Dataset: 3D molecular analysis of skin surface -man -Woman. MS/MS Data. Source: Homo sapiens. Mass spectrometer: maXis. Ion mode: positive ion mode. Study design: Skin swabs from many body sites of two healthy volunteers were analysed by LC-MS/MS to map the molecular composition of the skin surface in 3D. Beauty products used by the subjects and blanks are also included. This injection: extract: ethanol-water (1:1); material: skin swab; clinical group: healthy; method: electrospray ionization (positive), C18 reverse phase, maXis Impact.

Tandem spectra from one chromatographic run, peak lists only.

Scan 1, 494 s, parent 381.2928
mass=145.9400, height=107 / mass=161.0590, height=98 / mass=243.9377, height=82 / mass=270.3136, height=96 / mass=299.2298, height=112 / mass=313.2657, height=46 / mass=336.3376, height=89 / mass=360.3576, height=105 /
mass=373.2914, height=77 / mass=379.2757, height=84 / mass=381.2947, height=1000

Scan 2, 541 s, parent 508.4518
mass=133.0861, height=363 / mass=209.1100, height=192 / mass=239.1422, height=197 / mass=249.1541, height=201 / mass=307.0377, height=188 / mass=333.1956, height=205 / mass=373.2153, height=223 / mass=386.3680, height=192 /
mass=491.4302, height=1000 / mass=492.4377, height=262 / mass=493.4309, height=280 / mass=505.3994, height=314 / mass=506.4007, height=297 / mass=508.4512, height=245

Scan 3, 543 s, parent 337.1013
mass=110.1070, height=145 / mass=121.0993, height=145 / mass=143.1769, height=157 / mass=153.1227, height=200 / mass=207.2040, height=243 / mass=236.0948, height=157 / mass=268.2607, height=204 / mass=275.1635, height=102 /
mass=277.1911, height=177 / mass=303.3011, height=129 / mass=305.3045, height=114 / mass=321.3064, height=137 / mass=335.1908, height=153 / mass=337.1042, height=1000

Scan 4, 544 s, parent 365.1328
mass=129.0765, height=81 / mass=158.9647, height=135 / mass=191.9914, height=66 / mass=196.0529, height=50 / mass=226.9532, height=94 / mass=243.0944, height=50 / mass=286.0455, height=63 / mass=287.3396, height=74 /
mass=294.9502, height=60 / mass=296.0930, height=56 / mass=298.3371, height=56 / mass=350.2269, height=50 / mass=363.1802, height=73 / mass=365.1377, height=1000

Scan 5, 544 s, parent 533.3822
mass=130.1620, height=300 / mass=191.1401, height=281 / mass=252.9141, height=250 / mass=272.1903, height=250 / mass=281.8799, height=313 / mass=331.2126, height=319 / mass=400.2596, height=256 / mass=454.0342, height=237 /
mass=462.6544, height=269 / mass=473.3889, height=288 / mass=507.3076, height=325 / mass=513.7836, height=319 / mass=531.3517, height=1000 / mass=531.8550, height=313

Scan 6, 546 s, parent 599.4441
mass=227.9632, height=108 / mass=228.9620, height=82 / mass=243.9416, height=87 / mass=317.1680, height=77 / mass=326.9151, height=98 / mass=431.2629, height=79 / mass=532.8544, height=81 / mass=569.5881, height=89 /
mass=578.3477, height=87 / mass=587.1402, height=99 / mass=597.1221, height=77 / mass=597.4432, height=99 / mass=597.5187, height=77 / mass=599.4504, height=1000

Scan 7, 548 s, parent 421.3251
mass=109.9291, height=124 / mass=216.9179, height=104 / mass=270.9753, height=139 / mass=279.9337, height=107 / mass=280.9136, height=110 / mass=302.3645, height=121 / mass=328.7271, height=95 / mass=359.6632, height=116 /
mass=380.2303, height=116 / mass=382.2940, height=136 / mass=397.6695, height=168 / mass=419.2161, height=133 / mass=419.2583, height=78 / mass=421.3277, height=1000

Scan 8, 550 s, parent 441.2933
mass=218.9188, height=210 / mass=234.9087, height=122 / mass=240.0708, height=161 / mass=262.8980, height=166 / mass=270.3238, height=171 / mass=330.2373, height=151 / mass=397.2252, height=132 / mass=407.3288, height=195 /
mass=438.3199, height=181 / mass=439.3385, height=585 / mass=439.4975, height=141 / mass=441.2978, height=1000

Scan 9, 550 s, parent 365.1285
mass=76.9971, height=540 / mass=158.9654, height=635 / mass=160.1335, height=203 / mass=212.1399, height=581 / mass=215.7528, height=824 / mass=226.9503, height=1000 / mass=227.9628, height=513 / mass=229.1755, height=162 /
mass=239.1342, height=676 / mass=320.8574, height=405 / mass=321.7458, height=446 / mass=362.2384, height=284 / mass=363.1709, height=540 / mass=363.2392, height=513

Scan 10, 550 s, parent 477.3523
mass=162.0864, height=250 / mass=226.9452, height=194 / mass=409.3156, height=125 / mass=433.0331, height=125 / mass=453.3538, height=97 / mass=467.2874, height=171 / mass=474.3051, height=185 / mass=475.3214, height=384 /
mass=475.3837, height=190 / mass=475.4126, height=111 / mass=477.3541, height=1000

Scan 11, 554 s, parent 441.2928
mass=137.1307, height=788 / mass=147.1211, height=519 / mass=177.9657, height=654 / mass=196.9871, height=750 / mass=205.1887, height=808 / mass=226.9476, height=808 / mass=257.1856, height=711 / mass=281.1579, height=1000 /
mass=315.2287, height=711 / mass=329.2478, height=711 / mass=338.9905, height=846 / mass=387.1241, height=654 / mass=439.3317, height=577 / mass=439.7573, height=980

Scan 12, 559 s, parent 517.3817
mass=79.1001, height=182 / mass=158.9645, height=135 / mass=226.9594, height=113 / mass=233.1186, height=175 / mass=235.1192, height=175 / mass=242.9226, height=175 / mass=324.0670, height=128 / mass=382.0529, height=135 /
mass=382.3019, height=142 / mass=413.7003, height=135 / mass=515.0135, height=252 / mass=515.3072, height=157 / mass=515.3608, height=124 / mass=517.3873, height=1000

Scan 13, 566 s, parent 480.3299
mass=143.0638, height=143 / mass=167.8244, height=37 / mass=186.9624, height=99 / mass=275.8880, height=230 / mass=284.0370, height=180 / mass=343.2194, height=224 / mass=347.1725, height=217 / mass=371.2914, height=280 /
mass=392.0992, height=106 / mass=409.1529, height=217 / mass=410.8738, height=186 / mass=416.3099, height=211 / mass=478.3126, height=329 / mass=480.3282, height=1000

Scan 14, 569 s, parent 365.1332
mass=90.9704, height=35 / mass=120.0386, height=43 / mass=158.9620, height=119 / mass=159.9695, height=30 / mass=167.9872, height=31 / mass=180.1942, height=35 / mass=226.9474, height=157 / mass=252.0743, height=44 /
mass=252.8902, height=40 / mass=274.1523, height=36 / mass=294.9379, height=66 / mass=302.7413, height=35 / mass=362.6848, height=34 / mass=365.1347, height=1000

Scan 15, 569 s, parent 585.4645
mass=152.0325, height=115 / mass=227.1877, height=88 / mass=242.9271, height=93 / mass=255.2327, height=115 / mass=284.2656, height=96 / mass=314.2315, height=96 / mass=362.9312, height=105 / mass=398.3279, height=98 /
mass=450.9109, height=108 / mass=554.3685, height=96 / mass=555.3401, height=96 / mass=555.3871, height=110 / mass=583.4852, height=118 / mass=585.4683, height=1000

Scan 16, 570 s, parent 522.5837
mass=87.0544, height=398 / mass=163.1190, height=408 / mass=272.7535, height=408 / mass=298.3385, height=510 / mass=336.7171, height=439 / mass=388.8395, height=469 / mass=457.3452, height=449 / mass=461.2909, height=408 /
mass=476.5782, height=449 / mass=496.5843, height=428 / mass=500.3170, height=632 / mass=510.7978, height=520 / mass=519.4008, height=1000 / mass=520.4069, height=786

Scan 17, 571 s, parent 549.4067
mass=78.0963, height=136 / mass=132.9629, height=118 / mass=241.1026, height=100 / mass=296.3322, height=225 / mass=297.6837, height=105 / mass=298.3479, height=839 / mass=299.3492, height=241 / mass=405.3079, height=132 /
mass=479.3873, height=100 / mass=480.3683, height=100 / mass=529.3231, height=105 / mass=546.3806, height=107 / mass=546.4126, height=141 / mass=549.4139, height=1000

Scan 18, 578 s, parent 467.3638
mass=192.1673, height=947 / mass=226.9576, height=1000 / mass=265.9633, height=1000 / mass=306.8531, height=631 / mass=353.2605, height=737 / mass=382.0028, height=316 / mass=391.2111, height=895 / mass=421.3590, height=947 /
mass=452.5453, height=158 / mass=463.7152, height=263 / mass=465.3797, height=684 / mass=465.5128, height=553

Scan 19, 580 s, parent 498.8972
mass=139.0058, height=116 / mass=214.7685, height=113 / mass=225.9417, height=132 / mass=226.9512, height=1000 / mass=227.0500, height=110 / mass=227.9566, height=104 / mass=294.9314, height=110 / mass=362.9242, height=167 /
mass=430.9105, height=97 / mass=455.3261, height=107 / mass=468.9966, height=151 / mass=478.0268, height=107 / mass=496.8377, height=104 / mass=497.3125, height=104

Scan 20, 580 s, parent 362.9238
mass=139.1279, height=229 / mass=158.9630, height=331 / mass=181.1549, height=146 / mass=198.9636, height=137 / mass=226.9513, height=1000 / mass=263.1107, height=86 / mass=277.9058, height=76 / mass=285.2534, height=73 /
mass=287.9794, height=134 / mass=294.9280, height=121 / mass=320.2299, height=121 / mass=322.0311, height=73 / mass=360.3540, height=105 / mass=361.1857, height=156

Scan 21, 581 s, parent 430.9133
mass=146.0389, height=77 / mass=221.1599, height=110 / mass=221.2043, height=63 / mass=226.9503, height=1000 / mass=227.1314, height=41 / mass=227.9630, height=244 / mass=228.9588, height=96 / mass=294.8944, height=47 /
mass=294.9386, height=112 / mass=362.9196, height=134 / mass=365.1232, height=134 / mass=415.2892, height=101 / mass=429.2974, height=82 / mass=429.3757, height=255

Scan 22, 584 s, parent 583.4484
mass=170.0865, height=144 / mass=226.9683, height=178 / mass=242.9292, height=153 / mass=252.8406, height=175 / mass=343.2398, height=156 / mass=559.3457, height=187 / mass=579.7749, height=160 / mass=580.3786, height=141 /
mass=580.3845, height=166 / mass=580.7120, height=193 / mass=580.9353, height=206 / mass=581.3941, height=218 / mass=581.6167, height=144 / mass=583.4517, height=1000

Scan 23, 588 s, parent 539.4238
mass=226.9449, height=435 / mass=270.8538, height=198 / mass=336.9329, height=173 / mass=469.3264, height=223 / mass=510.3394, height=187 / mass=515.3109, height=230 / mass=524.5054, height=176 / mass=536.3732, height=187 /
mass=536.5760, height=173 / mass=536.6236, height=252 / mass=537.3588, height=212 / mass=537.6139, height=345 / mass=537.8743, height=356 / mass=539.4251, height=1000

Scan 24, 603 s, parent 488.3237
mass=214.9116, height=300 / mass=216.9208, height=320 / mass=243.1522, height=293 / mass=286.8054, height=440 / mass=322.2458, height=300 / mass=330.9321, height=300 / mass=408.7640, height=380 / mass=454.4138, height=340 /
mass=468.8246, height=320 / mass=469.7257, height=360 / mass=471.2756, height=393 / mass=485.8340, height=307 / mass=485.9493, height=340 / mass=488.3261, height=1000

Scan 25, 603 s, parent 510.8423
mass=226.9602, height=283 / mass=257.2520, height=304 / mass=258.8890, height=283 / mass=288.9160, height=319 / mass=342.0454, height=362 / mass=485.2782, height=326 / mass=499.3746, height=457 / mass=507.3051, height=370 /
mass=507.3499, height=413 / mass=507.8621, height=355 / mass=508.3412, height=355 / mass=508.8215, height=290 / mass=509.3237, height=1000 / mass=510.8374, height=616

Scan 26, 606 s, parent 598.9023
mass=135.0617, height=914 / mass=283.2507, height=604 / mass=291.9149, height=690 / mass=339.2688, height=707 / mass=341.3396, height=517 / mass=369.3536, height=483 / mass=418.8297, height=552 / mass=442.8049, height=569 /
mass=524.8489, height=483 / mass=529.2125, height=483 / mass=560.7963, height=1000 / mass=569.8445, height=1000 / mass=574.8347, height=897 / mass=596.9297, height=517

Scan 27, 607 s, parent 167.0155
mass=110.0132, height=329 / mass=110.0545, height=129 / mass=124.9667, height=207 / mass=125.9868, height=1000 / mass=126.1152, height=86 / mass=143.9958, height=550 / mass=152.9622, height=250

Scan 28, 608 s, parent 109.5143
mass=90.5071, height=320 / mass=91.0077, height=254 / mass=98.9590, height=254 / mass=99.5108, height=1000 / mass=99.5797, height=148 / mass=100.5114, height=272 / mass=106.0492, height=65
